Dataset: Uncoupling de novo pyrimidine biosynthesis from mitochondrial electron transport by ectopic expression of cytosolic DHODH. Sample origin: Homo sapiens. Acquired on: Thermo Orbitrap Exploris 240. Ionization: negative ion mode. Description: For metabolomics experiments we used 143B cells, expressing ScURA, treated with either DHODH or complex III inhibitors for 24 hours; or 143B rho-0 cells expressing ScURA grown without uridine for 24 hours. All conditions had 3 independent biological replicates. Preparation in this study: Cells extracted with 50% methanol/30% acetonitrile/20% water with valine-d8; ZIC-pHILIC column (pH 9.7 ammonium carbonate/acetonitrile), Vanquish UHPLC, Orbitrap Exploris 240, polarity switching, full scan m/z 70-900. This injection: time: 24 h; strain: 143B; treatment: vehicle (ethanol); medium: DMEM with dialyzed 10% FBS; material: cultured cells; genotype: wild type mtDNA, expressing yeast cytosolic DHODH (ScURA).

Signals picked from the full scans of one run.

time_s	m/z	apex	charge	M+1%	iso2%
975	116.929	8.9e5	-	-	-
976	157.087	3.1e5	-	-	-
976	406.840	1.6e5	-	-	-
976	254.221	1.3e5	-	-	-
976	71.014	1.0e5	-	-	-
977	214.937	3.9e5	-	-	-
978	570.848	7.5e5	-	-	-
978	109.041	4.5e5	-	-	-
978	86.025	2.0e5	-	-	-
979	78.959	3.5e5	-	-	-
979	428.822	1.7e5	-	-	-
979	658.830	1.2e5	-	-	-
980	572.825	1.1e5	-	-	-
981	83.025	4.2e5	-	-	-
981	131.071	2.3e5	-	-	-
981	394.871	1.9e5	-	-	-
981	82.030	1.3e5	-	-	-
981	548.854	1.2e5	-	-	-
981	388.867	1.2e5	-	-	-
981	185.112	1.1e5	-	-	-
982	213.186	1.7e5	-	-	-
982	184.961	1.5e5	-	-	-
982	166.994	1.5e5	-	-	-
983	372.902	1.4e6	-	-	-
983	93.001	1.6e5	-	-	-
983	564.841	1.1e5	-	-	-
984	407.838	1.4e5	-	-	-
986	143.108	1.5e5	-	-	-
987	438.848	2.4e5	-	-	-
987	170.997	1.3e5	-	-	-
988	60.980	1.5e5	-	-	-
988	274.887	1.3e5	-	-	-
989	430.993	1.8e5	-	-	-
989	790.777	1.5e5	-	-	-
990	272.924	3.3e5	-	-	-
990	87.045	2.0e5	-	-	-
990	89.043	1.6e5	-	-	-
990	429.820	1.3e5	-	-	-
992	191.020	5.2e5	-	-	-
992	106.041	4.0e5	-	-	-
992	68.014	2.6e5	-	-	-
992	109.041	2.3e5	-	-	-
993	234.923	2.6e5	-	-	-
993	394.871	2.1e5	-	-	-
993	61.009	1.2e5	-	-	-
993	586.812	1.2e5	-	-	-
994	60.986	5.5e5	-	-	-
994	131.071	1.6e5	-	-	-
995	746.812	3.5e5	-	-	-
996	724.831	3.8e5	-	-	-
996	78.959	3.7e5	-	-	-
996	61.007	1.8e5	-	-	-
996	559.858	1.6e5	-	-	-
996	60.975	1.2e5	-	-	-
996	60.999	5.5e5	-	-	-
996	226.862	4.0e5	-	-	-
996	93.001	1.2e5	-	-	-
997	274.882	8.9e5	-	-	-
997	161.046	1.1e5	-	-	-
998	388.867	2.0e5	-	-	-
998	213.150	1.3e5	-	-	-
1000	428.822	1.8e5	-	-	-
1000	270.216	1.5e5	-	-	-
1001	63.809	1.3e5	-	-	-
1002	269.249	3.0e5	-	-	-
1004	255.224	2.2e5	-	-	-
1004	572.824	1.7e5	-	-	-
1005	98.025	3.6e5	-	-	-
1005	352.924	1.3e5	-	-	-
1006	165.041	2.0e5	-	-	-
1006	90.971	1.8e5	-	-	-
1007	101.061	1.4e6	-	-	-
1007	614.812	2.4e5	-	-	-
1007	143.108	2.1e5	-	-	-
1007	82.030	1.4e5	-	-	-
1008	89.043	1.1e5	-	-	-
1008	790.776	1.1e5	-	-	-
1009	351.923	1.3e5	-	-	-
1010	548.866	1.0e6	-	-	-
1010	115.040	4.0e5	-	-	-
1010	374.878	3.2e5	-	-	-
1010	185.155	2.3e5	-	-	-
1011	429.820	1.8e5	-	-	-
1011	410.849	1.7e5	-	-	-
1012	526.884	9.4e5	-	-	-
1012	106.041	4.6e5	-	-	-
1013	175.960	2.7e5	-	-	-
1014	128.997	1.4e5	-	-	-
1014	193.108	1.1e5	-	-	-
1015	249.885	2.5e5	-	-	-
1016	230.914	2.8e5	-	-	-
1016	248.887	2.7e5	-	-	-
1016	281.161	2.7e5	-	-	-
1016	89.043	1.6e5	-	-	-
1016	331.000	1.5e5	-	-	-
1017	216.925	2.6e5	-	-	-
1017	406.840	2.3e5	-	-	-
1017	293.176	1.8e5	-	-	-
1018	226.863	4.1e5	-	-	-
1018	396.860	1.6e5	-	-	-
1019	60.986	6.0e5	-	-	-
1019	372.890	2.0e5	-	-	-
1019	105.056	1.3e5	-	-	-
1020	83.025	9.5e5	-	-	-
1020	109.041	6.2e5	-	-	-
1020	106.041	5.8e5	-	-	-
1020	80.965	4.7e5	-	-	-
1020	199.134	2.4e5	-	-	-
1020	136.052	2.0e5	-	-	-
1021	75.009	5.3e5	-	-	-
1021	82.030	1.9e5	-	-	-
1021	548.854	1.5e5	-	-	-
1021	170.028	9.8e4	-	-	-
1023	60.986	6.7e5	-	-	-
1024	87.009	2.5e5	-	-	-
1024	614.812	1.5e5	-	-	-
1024	199.000	1.3e5	-	-	-
1025	115.076	1.6e5	-	-	-
1026	165.041	1.5e5	-	-	-
1026	166.994	1.3e5	-	-	-
1027	94.993	2.6e5	-	-	-
1027	93.001	1.4e5	-	-	-
1028	101.024	3.3e5	-	-	-
1028	84.009	1.8e5	-	-	-
1028	131.071	1.4e5	-	-	-
1029	106.041	3.3e5	-	-	-
1031	270.216	1.9e5	-	-	-
1031	410.849	1.6e5	-	-	-
1033	102.056	1.7e5	-	-	-
1035	213.186	1.5e5	-	-	-
1036	60.986	5.6e5	-	-	-
1036	109.041	3.3e5	-	-	-
1037	87.045	2.5e5	-	-	-
1037	256.918	2.2e5	-	-	-
1037	768.794	1.3e5	-	-	-
1037	212.912	1.3e5	-	-	-
1039	83.025	6.3e5	-	-	-
1039	78.959	2.7e5	-	-	-
1039	94.993	1.9e5	-	-	-
1040	226.863	4.6e5	-	-	-
1040	396.860	1.4e5	-	-	-
1040	89.043	1.4e5	-	-	-
1041	113.024	1.5e5	-	-	-
1043	430.993	2.0e5	-	-	-
1043	331.000	1.5e5	-	-	-
1044	199.000	1.4e5	-	-	-
1045	102.064	1.1e5	-	-	-
1046	116.929	3.0e5	-	-	-
1047	241.217	4.0e5	-	-	-
1047	94.993	1.7e5	-	-	-
1047	98.967	1.1e5	-	-	-
1048	143.108	1.6e5	-	-	-
1050	271.228	2.4e5	-	-	-
1051	68.996	2.4e5	-	-	-
1051	82.030	2.1e5	-	-	-
1051	230.914	1.8e5	-	-	-
1051	85.030	1.6e5	-	-	-
1052	96.009	1.8e5	-	-	-
1054	237.134	4.2e5	-	-	-
1054	213.150	1.5e5	-	-	-
1054	115.076	1.5e5	-	-	-
1055	112.986	1.2e6	-	-	-
1055	221.155	2.5e5	-	-	-
1055	235.121	3.6e5	-	-	-
1055	93.001	1.6e5	-	-	-
1055	63.809	1.2e5	-	-	-
1056	143.071	2.4e5	-	-	-
1056	89.043	1.5e5	-	-	-
1057	113.024	1.3e5	-	-	-
1058	128.997	2.4e5	-	-	-
1058	94.993	2.4e5	-	-	-
1058	184.961	2.1e5	-	-	-
1058	331.000	1.3e5	-	-	-
1059	100.986	6.1e5	-	-	-
1059	614.812	1.3e5	-	-	-
1060	165.041	1.4e5	-	-	-
1060	61.003	1.4e5	-	-	-
1061	61.998	8.7e5	-	-	-
1062	212.913	1.6e5	-	-	-
1064	185.155	2.1e5	-	-	-
1065	94.993	2.5e5	-	-	-
1065	256.918	1.3e5	-	-	-
1066	84.009	1.7e5	-	-	-
1066	185.082	1.1e5	-	-	-
1067	60.999	3.7e5	-	-	-
1067	60.980	2.1e5	-	-	-
1067	430.993	2.0e5	-	-	-
1067	254.221	1.6e5	-	-	-
1068	283.191	1.4e5	-	-	-
1069	162.960	3.1e5	-	-	-
1069	85.030	2.2e5	-	-	-
1069	438.848	2.1e5	-	-	-
1069	131.071	1.6e5	-	-	-
1071	226.863	5.0e5	-	-	-
1071	230.914	1.3e5	-	-	-
1073	258.913	5.1e5	-	-	-
1073	60.968	1.6e5	-	-	-
1074	116.929	7.2e5	-	-	-
1074	96.970	4.8e5	-	-	-
1076	87.045	2.4e5	-	-	-
1076	185.155	2.2e5	-	-	-
1076	213.150	1.9e5	-	-	-
1076	63.809	9.9e4	-	-	-
1077	188.939	2.8e5	-	-	-
1077	218.921	2.8e5	-	-	-
1077	199.134	2.7e5	-	-	-
1077	162.982	2.1e5	-	-	-
1077	410.987	1.3e5	-	-	-
1078	101.061	1.5e6	-	-	-
1078	184.968	1.8e5	-	-	-
1079	116.929	5.2e5	-	-	-
1080	205.160	5.6e5	-	-	-
1081	86.975	2.0e5	-	-	-
1082	334.896	2.3e5	-	-	-
1084	156.946	2.5e5	-	-	-
1084	184.961	2.3e5	-	-	-
1084	115.076	1.2e5	-	-	-
1086	285.271	2.4e5	-	-	-
1086	157.087	1.8e5	-	-	-
1086	331.000	1.2e5	-	-	-
1087	84.009	1.9e5	-	-	-
1087	228.205	1.7e5	-	-	-
1087	116.929	9.5e5	-	-	-
1087	194.906	5.0e5	-	-	-
1087	68.996	2.3e5	-	-	-
1088	162.960	4.0e5	-	-	-
1088	226.865	3.5e5	-	-	-
1088	213.186	2.0e5	-	-	-
1088	165.041	1.1e5	-	-	-
1089	129.056	3.1e5	-	-	-
1090	98.967	1.6e5	-	-	-
1092	63.808	1.2e5	-	-	-
1093	416.866	2.5e5	-	-	-
1093	312.011	1.5e5	-	-	-
1093	96.009	1.5e5	-	-	-
1094	90.972	1.7e5	-	-	-
1095	226.863	5.1e5	-	-	-
1095	364.877	2.2e5	-	-	-
1095	255.224	1.8e5	-	-	-
1095	166.994	1.4e5	-	-	-
1096	184.968	1.8e5	-	-	-
1100	61.000	5.0e5	-	-	-
1101	199.134	2.7e5	-	-	-
1102	89.043	1.8e5	-	-	-
1102	213.186	1.7e5	-	-	-
1102	80.012	1.3e5	-	-	-
1103	87.045	2.0e5	-	-	-
1103	184.961	1.7e5	-	-	-
1104	61.001	2.1e5	-	-	-
1104	199.000	1.6e5	-	-	-
1106	75.009	5.8e5	-	-	-
1106	218.921	2.0e5	-	-	-
1106	197.097	1.9e5	-	-	-
1107	68.996	2.9e5	-	-	-
1108	91.022	9.3e5	-	-	-
1108	430.993	2.4e5	-	-	-
1108	244.906	2.0e5	-	-	-
1108	285.271	2.0e5	-	-	-
1108	146.966	1.7e5	-	-	-
1108	165.041	1.6e5	-	-	-
1109	84.009	3.5e5	-	-	-
1109	294.904	2.0e5	-	-	-
1109	102.056	1.6e5	-	-	-
1111	269.249	2.4e5	-	-	-
1111	166.994	1.8e5	-	-	-
1112	140.978	2.2e5	-	-	-
1113	228.205	1.6e5	-	-	-
1114	213.150	2.2e5	-	-	-
1114	206.047	2.1e5	-	-	-
1115	162.982	2.7e5	-	-	-
1115	270.216	1.4e5	-	-	-
1116	226.863	5.3e5	-	-	-
1116	157.087	2.7e5	-	-	-
1116	271.228	2.3e5	-	-	-
1117	85.029	2.3e5	-	-	-
1119	87.009	2.4e5	-	-	-
1119	400.867	2.1e5	-	-	-
1119	281.161	2.0e5	-	-	-
1119	117.019	1.8e5	-	-	-
1119	255.224	1.6e5	-	-	-
1120	226.865	4.3e5	-	-	-
1121	285.271	2.4e5	-	-	-
1121	131.071	2.0e5	-	-	-
1121	224.916	1.4e5	-	-	-
1123	89.043	1.9e5	-	-	-
1124	61.000	7.1e5	-	-	-
1124	204.913	2.4e5	-	-	-
1124	169.098	1.7e5	-	-	-
1125	140.978	1.9e5	-	-	-
1126	185.155	2.0e5	-	-	-
1126	416.841	1.2e5	-	-	-
1127	162.960	5.6e5	-	-	-
1127	184.968	1.6e5	-	-	-
1128	184.961	1.8e5	-	-	-
1129	116.929	2.7e5	-	-	-
1130	165.041	2.1e5	-	-	-
1130	143.108	1.3e5	-	-	-
1130	102.056	1.2e5	-	-	-
1132	60.986	6.4e5	-	-	-
1132	221.155	1.7e5	-	-	-
1133	199.134	2.4e5	-	-	-
1133	224.166	2.0e5	-	-	-
1133	166.994	1.5e5	-	-	-
1134	310.878	1.8e5	-	-	-
1135	112.986	1.2e6	-	-	-
1135	68.996	2.8e5	-	-	-
1136	293.176	2.0e5	-	-	-
1138	258.913	1.7e5	-	-	-
1139	215.129	1.9e5	-	-	-
1140	143.071	2.3e5	-	-	-
1140	185.082	1.2e5	-	-	-
1141	162.982	2.4e5	-	-	-
1141	224.916	2.2e5	-	-	-
1142	199.000	2.5e5	-	-	-
1142	312.914	2.0e5	-	-	-
1147	268.924	2.1e5	-	-	-
1147	204.913	2.8e5	-	-	-
1147	377.982	1.7e5	-	-	-
1149	271.228	1.9e5	-	-	-
1150	184.968	1.9e5	-	-	-
1151	312.011	2.8e5	-	-	-
1153	206.950	2.5e5	-	-	-
1154	228.932	7.4e5	-	-	-
1154	334.896	4.5e5	-	-	-
1155	60.986	6.8e5	-	-	-
1155	60.999	6.5e5	-	-	-
1155	430.993	2.7e5	-	-	-
1155	400.867	2.6e5	-	-	-
1155	87.009	1.5e5	-	-	-
1157	157.087	2.1e5	-	-	-
1157	310.878	1.6e5	-	-	-
1158	226.863	5.6e5	-	-	-
1158	213.186	1.5e5	-	-	-
1161	115.076	1.7e5	-	-	-
1162	293.176	2.1e5	-	-	-
1162	169.098	1.5e5	-	-	-
1163	131.071	1.8e5	-	-	-
1164	89.043	2.4e5	-	-	-
1165	244.906	2.7e5	-	-	-
1166	221.155	1.2e5	-	-	-
1167	60.999	5.6e5	-	-	-
1169	60.981	1.5e5	-	-	-
1169	162.960	5.4e5	-	-	-
1169	285.271	1.9e5	-	-	-
1169	290.029	1.9e5	-	-	-
1171	87.045	1.3e5	-	-	-
1173	283.258	1.3e5	-	-	-
1174	61.000	7.7e5	-	-	-
1174	325.185	1.6e5	-	-	-
1175	60.986	6.3e5	-	-	-
1175	199.000	2.5e5	-	-	-
1175	185.155	2.0e5	-	-	-
1175	350.869	1.8e5	-	-	-
1176	430.993	2.0e5	-	-	-
1178	293.176	2.0e5	-	-	-
1178	312.914	1.8e5	-	-	-
1180	61.000	6.1e5	-	-	-
1180	205.160	2.4e5	-	-	-
1180	290.029	1.9e5	-	-	-
1181	87.009	2.3e5	-	-	-
1181	143.108	1.3e5	-	-	-
1181	146.025	1.1e5	-	-	-
1183	60.999	7.2e5	-	-	-
1183	60.986	6.3e5	-	-	-
1183	184.961	2.9e5	-	-	-
1183	61.001	2.1e5	-	-	-
1183	131.071	1.3e5	-	-	-
1183	228.205	1.2e5	-	-	-
1184	199.134	1.7e5	-	-	-
1186	285.271	3.1e5	-	-	-
1186	87.045	2.7e5	-	-	-
1187	166.994	1.2e5	-	-	-
1188	312.914	1.7e5	-	-	-
1189	206.047	2.9e5	-	-	-
1190	60.991	1.0e6	-	-	-
1190	80.012	1.8e5	-	-	-
1194	400.867	2.5e5	-	-	-
1194	269.249	2.5e5	-	-	-
1194	268.924	2.4e5	-	-	-
1195	311.169	2.5e5	-	-	-
1195	206.950	2.4e5	-	-	-
1196	430.993	2.0e5	-	-	-
1196	131.071	1.7e5	-	-	-
1196	213.150	1.7e5	-	-	-
1197	61.005	2.8e5	-	-	-
1197	71.014	1.4e5	-	-	-
1197	68.996	3.1e5	-	-	-
1197	204.913	2.4e5	-	-	-
1198	61.005	1.8e5	-	-	-
1199	60.986	7.1e5	-	-	-
1199	129.056	3.6e5	-	-	-
1201	165.041	2.2e5	-	-	-
1204	205.160	2.3e5	-	-	-
1206	199.170	7.1e5	-	-	-
1206	143.108	1.9e5	-	-	-
1207	213.186	1.6e5	-	-	-
1210	166.054	1.2e6	-	-	-
1210	290.029	2.4e5	-	-	-
1211	235.121	3.2e5	-	-	-
1211	85.030	2.6e5	-	-	-
